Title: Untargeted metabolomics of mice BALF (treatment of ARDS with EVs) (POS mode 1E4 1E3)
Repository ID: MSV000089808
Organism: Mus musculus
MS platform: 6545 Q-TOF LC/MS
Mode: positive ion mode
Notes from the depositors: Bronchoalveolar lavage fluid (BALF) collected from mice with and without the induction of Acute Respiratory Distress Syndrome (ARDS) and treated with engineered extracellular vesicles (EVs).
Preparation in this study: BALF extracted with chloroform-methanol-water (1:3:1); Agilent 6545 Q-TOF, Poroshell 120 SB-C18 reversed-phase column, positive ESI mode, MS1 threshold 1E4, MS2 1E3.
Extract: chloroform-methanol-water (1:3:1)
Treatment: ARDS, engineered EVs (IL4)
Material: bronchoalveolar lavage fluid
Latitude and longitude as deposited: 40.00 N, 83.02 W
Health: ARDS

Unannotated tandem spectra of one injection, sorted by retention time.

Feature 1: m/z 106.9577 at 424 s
strong (>30%): 74.9308 106.9570 77.0167 88.9527
medium (5-30%): 89.0170 93.0104 88.9888 105.0082

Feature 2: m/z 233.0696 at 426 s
strong (>30%): 187.0646 70.9791 84.9593 233.0683 129.0220
medium (5-30%): 155.0351 175.0302 148.9642 173.0216 192.9147

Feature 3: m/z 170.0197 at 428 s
strong (>30%): 170.0204
medium (5-30%): 152.0340 132.0303 138.0187 120.0074 136.9286
weak (<5%): 137.9085 125.9802 135.9377 69.9829

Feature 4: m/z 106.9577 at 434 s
strong (>30%): 106.9579 74.9306 77.0169 97.9572
medium (5-30%): 88.9515 88.9916 89.0164 88.9642 75.0003 90.9425

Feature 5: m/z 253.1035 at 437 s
strong (>30%): 253.1021 84.9599 179.9266 202.9555 128.9690 149.0579 163.0045
medium (5-30%): 216.9357 187.9397 170.9353

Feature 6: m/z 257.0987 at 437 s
strong (>30%): 257.0986
medium (5-30%): 85.0119 192.9377 206.9117 175.8943 213.0933 193.9035 179.0672 176.8926 206.8788

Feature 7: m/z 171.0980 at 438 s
strong (>30%): 119.0076 121.0022 69.0674 140.9167 152.9730 122.9679 120.9500 97.9568 134.9388 92.9482

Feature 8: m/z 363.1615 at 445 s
strong (>30%): 363.1602 331.1340
medium (5-30%): 284.9123 312.9005 263.7969
weak (<5%): 292.8499 345.1406 82.9784 286.3241 294.9157

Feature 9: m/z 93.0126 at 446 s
strong (>30%): 93.0121
medium (5-30%): 75.0015 84.9592 90.9941
weak (<5%): 74.9286 68.9807 78.9611 75.0440

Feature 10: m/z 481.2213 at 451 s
strong (>30%): 481.2211
medium (5-30%): 419.2044 437.2149 435.1717
weak (<5%): 463.2076 420.2088 449.1730 313.9037 393.2062 223.0688

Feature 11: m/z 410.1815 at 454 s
strong (>30%): 410.1834
medium (5-30%): 260.0872 392.1993 345.8518 341.2778 201.0591 304.8925 234.0737 360.8228 189.0399

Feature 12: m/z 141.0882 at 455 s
strong (>30%): 76.9280 79.0128
medium (5-30%): 60.0810 110.9903 124.9673 76.9976 109.0243 82.9945 91.0189 122.9740

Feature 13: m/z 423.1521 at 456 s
strong (>30%): 391.1920 423.1546
medium (5-30%): 102.0531 159.0329 405.1720
weak (<5%): 383.1941 335.1346 276.1711 215.0610 233.0618

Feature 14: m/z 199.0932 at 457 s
strong (>30%): 120.9524 166.9580 84.9575 150.9604 199.0935 154.9005 67.0533
medium (5-30%): 70.0712 138.9658 152.9016

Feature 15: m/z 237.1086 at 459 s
strong (>30%): 237.1098
medium (5-30%): 218.9383 204.9635 204.8861 222.9866 205.0045 228.0284 205.0849 190.9774 221.9261

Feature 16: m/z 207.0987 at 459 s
strong (>30%): 74.9300 174.9889 161.0267 128.9619 84.9580 145.0619 162.9239 162.8947 156.9680 188.9452

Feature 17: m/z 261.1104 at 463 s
strong (>30%): 180.9861 84.9603 98.9733 165.9467 227.1001 146.9613 210.9966 136.9345 178.8842 172.9813

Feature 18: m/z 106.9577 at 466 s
strong (>30%): 74.9306 106.9587 77.0172
medium (5-30%): 89.0169 89.0396 88.9538 65.9821 75.0021
weak (<5%): 89.0566 105.0131

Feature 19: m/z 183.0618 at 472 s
strong (>30%): 136.9316 84.9567 118.9199
medium (5-30%): 139.9297 86.9540 132.9804 90.8998 174.1215 106.9768 88.9980

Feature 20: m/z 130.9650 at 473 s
strong (>30%): 84.9588 130.9638
medium (5-30%): 102.9976 85.9627 98.9338 86.9685
weak (<5%): 100.9712 103.0378 102.9320

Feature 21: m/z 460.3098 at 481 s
strong (>30%): 133.0862 234.9009 362.7874 223.8940
medium (5-30%): 109.0267 415.2484 400.1712 177.1110 265.1072 89.0608

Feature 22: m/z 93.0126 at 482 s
strong (>30%): 93.0120
medium (5-30%): 68.9800 75.0000 56.9637 60.9848
weak (<5%): 90.9943 60.9489 84.9588 74.9313 69.0238

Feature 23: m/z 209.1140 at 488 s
strong (>30%): 209.1138 84.9600 172.9547 133.0338 190.9418 102.9441
medium (5-30%): 176.9622 144.9767 191.0647 55.0132

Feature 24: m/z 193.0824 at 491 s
strong (>30%): 84.9591 79.9717 156.9494
medium (5-30%): 174.9964 100.9885 70.0164 87.0125 161.0157 149.0208 115.9459

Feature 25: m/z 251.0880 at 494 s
strong (>30%): 251.0877 193.0806 149.0548 122.0947 218.8745 214.9384 215.1741 84.9601 232.9535 191.0641

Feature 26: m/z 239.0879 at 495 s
strong (>30%): 239.0868
medium (5-30%): 162.8904 90.9757 179.0667 84.9564 161.9324 105.0669 160.9370 188.9098 188.9305

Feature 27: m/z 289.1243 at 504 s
strong (>30%): 289.1245
medium (5-30%): 261.0948 217.1031 180.9393
weak (<5%): 115.0770 173.0637 120.0833 285.0635 242.8649 257.0517

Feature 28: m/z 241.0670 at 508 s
strong (>30%): 204.9082 131.0628 181.0475 182.9018 217.0897
medium (5-30%): 192.9803 136.8769 241.0699 178.8990 84.9574

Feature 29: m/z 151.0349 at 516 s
strong (>30%): 151.0345
medium (5-30%): 133.0312 118.9890 119.0091 101.9598 60.9862 86.9537
weak (<5%): 141.9603 134.9046 128.9617

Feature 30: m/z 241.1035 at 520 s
strong (>30%): 241.1043 153.0233 172.9319
medium (5-30%): 161.0649 189.0421 136.9303 210.1464 174.0661 74.9288 188.8228

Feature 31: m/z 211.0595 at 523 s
strong (>30%): 211.0571 149.0217
medium (5-30%): 132.8992 193.0441 178.9621 181.8970
weak (<5%): 193.0797 114.0549 178.9905 168.0691

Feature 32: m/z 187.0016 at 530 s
strong (>30%): 186.9988 168.9587 168.9868
medium (5-30%): 98.9729 155.0366 122.9505 156.9879
weak (<5%): 116.9311 155.9966 153.9919

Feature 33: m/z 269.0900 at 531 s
strong (>30%): 218.9369 84.9596 190.9385 218.9671 204.8870 134.9400 204.9048 130.8864 123.0795 56.9654

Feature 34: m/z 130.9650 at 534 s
strong (>30%): 84.9588 130.9645
medium (5-30%): 98.9831 86.9739
weak (<5%): 102.9285 102.9967 114.9678

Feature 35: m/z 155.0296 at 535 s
strong (>30%): 123.0032
medium (5-30%): 155.0292 122.9290 137.0216 136.9311 95.0082
weak (<5%): 124.9560 141.0125 122.9663 140.9553

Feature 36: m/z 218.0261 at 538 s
strong (>30%): 200.1643 109.0644 84.9574 171.9684 139.0399 157.9808 172.0143 139.9844 129.0156 142.0484

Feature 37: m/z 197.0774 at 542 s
strong (>30%): 189.0435 178.8908 178.9113 90.9765 109.0649 84.9580 178.9741 136.9419 68.9813 197.0786

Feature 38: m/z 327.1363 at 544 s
strong (>30%): 233.0686 277.0935 259.0773 321.1177 295.1066
medium (5-30%): 189.0432 303.1056 308.7673 282.1217 278.1001

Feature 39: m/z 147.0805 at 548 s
strong (>30%): 68.9820
medium (5-30%): 147.0785 90.9001 127.0513 100.9501 114.9885 86.9577 117.0666 118.9903 85.9655

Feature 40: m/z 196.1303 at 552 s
strong (>30%): 196.1289
medium (5-30%): 131.9504
weak (<5%): 82.9428 117.9715 163.9738 163.9387 150.9700 146.9564 164.0631

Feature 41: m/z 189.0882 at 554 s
strong (>30%): 138.1005 143.0329 84.9589 170.8758 120.9556 98.9840 170.9895 142.9292 164.8873 87.0963

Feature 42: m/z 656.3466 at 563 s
strong (>30%): 656.3464
medium (5-30%): 654.6116 654.2551 654.1565 654.8451
weak (<5%): 635.5523 646.9985 653.0078 627.9279 651.1919

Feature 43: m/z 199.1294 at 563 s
strong (>30%): 199.1317 120.9539 136.9804
medium (5-30%): 58.9586 95.0479 166.9537 95.0117 84.9594 167.0452 180.9832

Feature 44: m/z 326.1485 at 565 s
strong (>30%): 326.1455 277.0939 246.8900 309.0208
medium (5-30%): 244.9730 275.9445 206.0859 161.0954 221.1894 233.0665

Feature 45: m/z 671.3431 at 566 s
strong (>30%): 671.3428
medium (5-30%): 667.7145 667.8147
weak (<5%): 667.5823 669.2835 616.2250 651.0511 653.2800 616.3814 657.6259

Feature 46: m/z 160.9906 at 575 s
strong (>30%): 116.9998 160.9903
medium (5-30%): 68.9815 84.9585 85.0252 56.9641 128.9414 129.0014 110.9436 116.9655

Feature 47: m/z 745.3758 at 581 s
strong (>30%): 745.3790
medium (5-30%): 743.8536 735.5496 742.0592 743.3463 743.5744 743.1789 743.7812
weak (<5%): 421.2424 131.0867

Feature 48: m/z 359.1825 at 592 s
strong (>30%): 359.1816
weak (<5%): 351.1984 340.8961 326.2104 326.9463

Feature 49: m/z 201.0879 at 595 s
strong (>30%): 136.9305 113.0261
medium (5-30%): 67.0549 84.9604 140.9626 82.9786 101.0060 111.0119 168.9552 129.0127

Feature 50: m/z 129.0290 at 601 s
strong (>30%): 97.0034 56.9431 84.9594 68.9828 100.9313 76.9970
medium (5-30%): 70.9767 100.9560 59.0060 87.9418

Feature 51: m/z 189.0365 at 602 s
strong (>30%): 84.9585 114.9151 74.9305 70.9778 115.9443
medium (5-30%): 58.9534 144.9297 126.9601 112.9710 156.9592

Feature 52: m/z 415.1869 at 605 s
strong (>30%): 392.1858 370.1746 233.0689 392.6878
medium (5-30%): 277.0923 259.0834 189.0442 348.1546 348.6638 370.6774

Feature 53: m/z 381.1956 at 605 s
strong (>30%): 381.1954
weak (<5%): 373.2101 356.2952 233.0867 335.1329 362.9234

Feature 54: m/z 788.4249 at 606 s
strong (>30%): 788.4260
medium (5-30%): 780.3275
weak (<5%): 708.9298 741.4460 781.5089 761.4303 785.4073 784.6252 783.9528 750.6361

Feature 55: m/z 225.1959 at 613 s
strong (>30%): 225.1923 201.9299 95.0471 206.9091
medium (5-30%): 156.9581 94.9990 78.9853 192.9367 180.9922 179.0330

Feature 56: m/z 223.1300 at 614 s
strong (>30%): 191.1031 186.9700 92.0468 162.8956
medium (5-30%): 163.0096 164.9275 205.2426

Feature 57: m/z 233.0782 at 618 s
strong (>30%): 98.9768 155.1576 233.0756 180.9133 56.9638 152.9592 55.0178 136.9305 102.0523
medium (5-30%): 143.0810

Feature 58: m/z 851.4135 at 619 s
strong (>30%): 851.4125
medium (5-30%): 849.5656 849.0334 849.4311 805.4042 849.1479 849.2609 847.7499 807.6942 848.0822

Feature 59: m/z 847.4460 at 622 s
strong (>30%): 847.4474
medium (5-30%): 845.6606 844.8989 845.7464 845.2969 844.3063 845.4485 844.6732 840.2086 789.9578

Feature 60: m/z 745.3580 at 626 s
strong (>30%): 745.3592
medium (5-30%): 742.1760 742.7859 743.5522 740.1381 742.2537 740.1005 743.6642 743.7894 742.0258

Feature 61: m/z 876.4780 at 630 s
strong (>30%): 876.4767
medium (5-30%): 874.6893 873.5023
weak (<5%): 874.2424 871.6464 872.1176 869.5184 866.6816 777.6102 874.0589

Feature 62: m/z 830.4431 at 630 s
strong (>30%): 830.4355 827.8873 828.2557 828.4316 774.1454 828.7875
medium (5-30%): 828.1409 825.1987 815.6169 828.7281

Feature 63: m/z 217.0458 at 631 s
strong (>30%): 111.0513 184.9561 157.9206 198.9659 187.9437 130.9461 108.9669 166.9943
medium (5-30%): 198.9285 140.9631

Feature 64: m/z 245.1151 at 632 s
strong (>30%): 208.9245 191.0353 157.0544 227.0499 201.0767 159.1156
medium (5-30%): 128.0591 168.9926 83.0482
weak (<5%): 242.2840

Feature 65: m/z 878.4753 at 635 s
strong (>30%): 876.6066 876.8141 875.3656 876.1100 875.9559 876.2885 876.4933 875.1954 873.8210 816.4988

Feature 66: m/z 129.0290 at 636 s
strong (>30%): 129.0284 100.9328 97.0040
medium (5-30%): 84.9576 111.0764 96.9378 111.0631 56.9424 84.9690
weak (<5%): 109.0195

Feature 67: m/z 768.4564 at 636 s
strong (>30%): 768.4557
medium (5-30%): 766.2596 696.6357 766.3466 764.2824 764.4788 678.6613 763.9108 747.5453 760.2356

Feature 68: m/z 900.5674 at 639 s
strong (>30%): 900.5687
medium (5-30%): 898.1106 898.6998 898.3150 898.1771 898.2708 898.4997 883.6713 826.3185 886.6575

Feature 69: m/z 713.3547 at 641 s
strong (>30%): 713.3536
medium (5-30%): 711.6130 711.8008 711.5066 711.8481 709.5347 637.0541 710.7035 710.5072 711.4161

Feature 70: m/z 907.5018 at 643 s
strong (>30%): 907.5015
medium (5-30%): 904.9710 905.0303 905.0664
weak (<5%): 905.6736 905.7604 905.6180 793.5724 851.2648 869.3491

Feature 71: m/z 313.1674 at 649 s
strong (>30%): 313.1690
medium (5-30%): 307.8388
weak (<5%): 248.8013 133.0826 277.8135 280.0538 297.0024 95.0875

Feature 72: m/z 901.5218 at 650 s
strong (>30%): 899.4543 899.5222 899.6049 898.1440 898.2556 898.4058 898.3608 97.0656 899.2803 899.1321

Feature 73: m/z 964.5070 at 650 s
strong (>30%): 963.0062 962.7807 924.1729 961.9492 962.7071 915.1021 909.4414 820.9855 960.3060 933.8165

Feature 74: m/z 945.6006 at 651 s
strong (>30%): 945.5985
medium (5-30%): 943.6124 943.7360 943.8221 942.7856 943.4377 943.9839 937.3242 670.5026 874.2726

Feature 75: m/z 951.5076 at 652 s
strong (>30%): 949.1221 948.0925 948.9774 946.8909 946.6637 948.8887 947.9922 949.7632 895.0345 857.2709

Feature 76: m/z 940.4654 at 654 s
strong (>30%): 938.7397 938.3106 938.2103 938.4426 937.5228 937.2003 938.0115 937.4500 811.1840 926.0198

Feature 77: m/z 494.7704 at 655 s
strong (>30%): 494.7708
weak (<5%): 111.0417

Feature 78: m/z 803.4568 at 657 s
strong (>30%): 803.4572
medium (5-30%): 801.7310
weak (<5%): 800.1321 729.2534 761.4537 794.7889 800.7930 793.9572 793.1254 702.2043

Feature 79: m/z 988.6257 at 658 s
strong (>30%): 988.6217
medium (5-30%): 977.8831 986.8679 985.3775 985.4769
weak (<5%): 985.3203 985.9754 983.6791 982.5735 986.8197

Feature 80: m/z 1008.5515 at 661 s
strong (>30%): 1008.5555
medium (5-30%): 1005.5621 1006.7585 1006.5313 843.2284 1006.2232 1006.0653 1006.6265 981.5506 886.2125

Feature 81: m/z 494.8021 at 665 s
strong (>30%): 494.8016
medium (5-30%): 133.0860
weak (<5%): 89.0604 265.1638 221.1389 177.1120 199.1237 155.0959 124.0783 243.1495

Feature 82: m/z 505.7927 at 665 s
strong (>30%): 505.7934
medium (5-30%): 89.0593
weak (<5%): 232.1302 210.1179 188.1021 276.1532 133.0875 144.0768 391.4224 90.0611

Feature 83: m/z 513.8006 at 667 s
strong (>30%): 513.8011
weak (<5%): 133.0870 505.2812 177.1102 505.7892 495.3040

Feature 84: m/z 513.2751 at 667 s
strong (>30%): 513.2742
weak (<5%): 508.7907 505.2939 505.7845 497.0727 133.0868

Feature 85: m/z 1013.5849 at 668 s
strong (>30%): 1013.5815
medium (5-30%): 1011.6913 1012.0422 1011.5297 1009.5892 952.9621 1009.8759 871.7284 990.9628 1010.2720

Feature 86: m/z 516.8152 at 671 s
strong (>30%): 516.8156
medium (5-30%): 133.0858 199.1251
weak (<5%): 89.0598 221.1358 177.1108 265.1640 131.0688 287.1770 441.2663

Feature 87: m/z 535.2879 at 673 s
strong (>30%): 535.2888
weak (<5%): 527.3026 177.1055 528.1157 306.1661 514.0662 83.0452 201.1124

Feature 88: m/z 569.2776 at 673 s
strong (>30%): 546.2773 546.7801
medium (5-30%): 547.2803 233.0682 524.2630 458.7287 524.7607 321.1210 471.2310
weak (<5%): 458.2239

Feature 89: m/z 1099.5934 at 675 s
strong (>30%): 1097.8165 1097.6576 1048.1394 1096.7362 1095.6322 1097.7183 1096.3619 1098.0690 1096.1724 964.0579

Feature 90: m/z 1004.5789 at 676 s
strong (>30%): 1002.8821 1002.6310 1002.9869 1000.1373 1001.5546 995.7635 908.0696 1000.3298 864.1307 1001.4375

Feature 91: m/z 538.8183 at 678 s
strong (>30%): 89.0595 133.0859 177.1115 221.1382 265.1644 243.1520
medium (5-30%): 199.1238 155.0992 494.2993

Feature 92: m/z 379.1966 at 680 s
strong (>30%): 379.1964
medium (5-30%): 89.0600 321.1253 277.0952 249.1103
weak (<5%): 144.0768 365.1476 364.8495 162.0384 90.0639

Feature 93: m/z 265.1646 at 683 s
strong (>30%): 89.0593 73.0305 90.0643
medium (5-30%): 80.0549 133.0827 115.0744
weak (<5%): 73.0696

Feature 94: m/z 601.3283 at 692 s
strong (>30%): 601.3274
weak (<5%): 573.0865 569.1550 89.0592 266.1608 593.3275 83.0521 429.2253

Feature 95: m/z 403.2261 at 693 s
strong (>30%): 403.2248
weak (<5%): 265.1652 374.2027 89.0579 388.8829 397.2239 199.1304 382.2092 166.0915 232.1333

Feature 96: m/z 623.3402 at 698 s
strong (>30%): 623.3395
weak (<5%): 261.1131 615.8443 266.1703 580.1852

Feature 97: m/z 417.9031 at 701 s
strong (>30%): 221.1383 265.1651 199.1250 243.1516 155.1001 177.1093 287.1770 89.0615
medium (5-30%): 411.2310 87.0452

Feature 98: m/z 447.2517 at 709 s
strong (>30%): 447.2517
medium (5-30%): 440.9149
weak (<5%): 439.9051 243.1562 155.0677 133.0834 436.4584 221.1059 89.0596 177.1095

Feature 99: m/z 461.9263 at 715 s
strong (>30%): 461.9258
weak (<5%): 89.0569 455.9333 154.1376 210.1115 220.1051 243.1425 456.2486 391.9702 309.1574

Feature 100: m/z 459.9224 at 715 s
strong (>30%): 89.0601 131.0604 152.0569
medium (5-30%): 174.0722 133.0847 262.1227 108.0325 130.0452 218.0960 285.1384

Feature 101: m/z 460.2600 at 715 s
strong (>30%): 89.0593 131.0607 133.0859 152.0585 196.0862
medium (5-30%): 174.0723 130.0454 73.0647 134.0880 240.1095

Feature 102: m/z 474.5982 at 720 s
strong (>30%): 454.9302 445.2487 265.1602 210.1196 89.0584 166.0903 133.0857 177.1103 263.2523 268.2354

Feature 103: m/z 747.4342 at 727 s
strong (>30%): 747.4341
weak (<5%): 133.0849 144.0752 744.4196 672.0991 737.6392 734.7120 609.0477 89.0605

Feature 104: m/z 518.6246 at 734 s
strong (>30%): 89.0599 131.0601
medium (5-30%): 174.0718 133.0858 177.1128 196.0844 87.0417 146.0653 73.0641 73.0267

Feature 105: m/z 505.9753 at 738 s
strong (>30%): 505.9749
weak (<5%): 265.1629 177.1121 221.1366 309.1895 243.1513 331.2040 419.2534 89.0596 199.1238

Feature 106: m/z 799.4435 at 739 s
strong (>30%): 799.4420
weak (<5%): 768.9772 797.6473 725.4351 797.3169 608.5538 769.9336 232.1287 713.7918 133.0836

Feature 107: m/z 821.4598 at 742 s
strong (>30%): 821.4568
weak (<5%): 813.4626 791.9577 816.1863 783.7751 809.5018 769.0137 73.0668 694.9069 698.1129

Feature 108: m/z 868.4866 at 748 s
strong (>30%): 868.4904
weak (<5%): 867.9962

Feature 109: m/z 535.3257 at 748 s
strong (>30%): 535.3252
medium (5-30%): 221.1366
weak (<5%): 287.1832 243.1532 265.1690 441.2682 235.8073 353.2142 396.2382 87.0400

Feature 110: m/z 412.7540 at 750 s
strong (>30%): 412.7530
medium (5-30%): 243.1505
weak (<5%): 133.0857 221.1386 265.1630 199.1227 309.1897 87.0451 89.0588 279.8390

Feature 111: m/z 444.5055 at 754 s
strong (>30%): 444.5068
medium (5-30%): 243.1538 440.2645 277.8142 440.7567 440.5115
weak (<5%): 133.0876 287.1779 221.1386 199.1207

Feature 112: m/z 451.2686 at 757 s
strong (>30%): 451.2682
medium (5-30%): 446.2726 177.1112
weak (<5%): 133.0842 346.2026 89.0601 345.8649 265.1639 446.7814 221.1368

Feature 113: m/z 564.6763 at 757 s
strong (>30%): 564.6746
weak (<5%): 177.1119 265.1640 243.1478 131.0694 441.2710 375.2249 221.1428 146.0945 536.3248

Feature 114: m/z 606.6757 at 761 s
strong (>30%): 606.6756
weak (<5%): 599.6638 221.1358 469.8120 199.1225 232.1288 556.2895 586.6635 133.0880 592.3522

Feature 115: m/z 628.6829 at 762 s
strong (>30%): 628.6835
medium (5-30%): 609.0410 608.6985
weak (<5%): 221.1316 594.3616 603.7790 626.3292 614.3654 265.1658 622.3448

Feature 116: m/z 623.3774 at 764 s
strong (>30%): 623.3767
weak (<5%): 133.0860 265.1641 177.1106 309.1909 221.1493 161.1168 463.2790 279.8380 558.6580

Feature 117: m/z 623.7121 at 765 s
strong (>30%): 623.7119
weak (<5%): 243.1520 89.0600 221.1377 133.0859 177.1127 265.1600 199.1275 507.3093 338.8721

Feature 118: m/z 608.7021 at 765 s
strong (>30%): 608.7010
weak (<5%): 89.0594 177.1119 265.1638 507.3042 463.2746 221.1377 102.0672 441.2743 80.0534
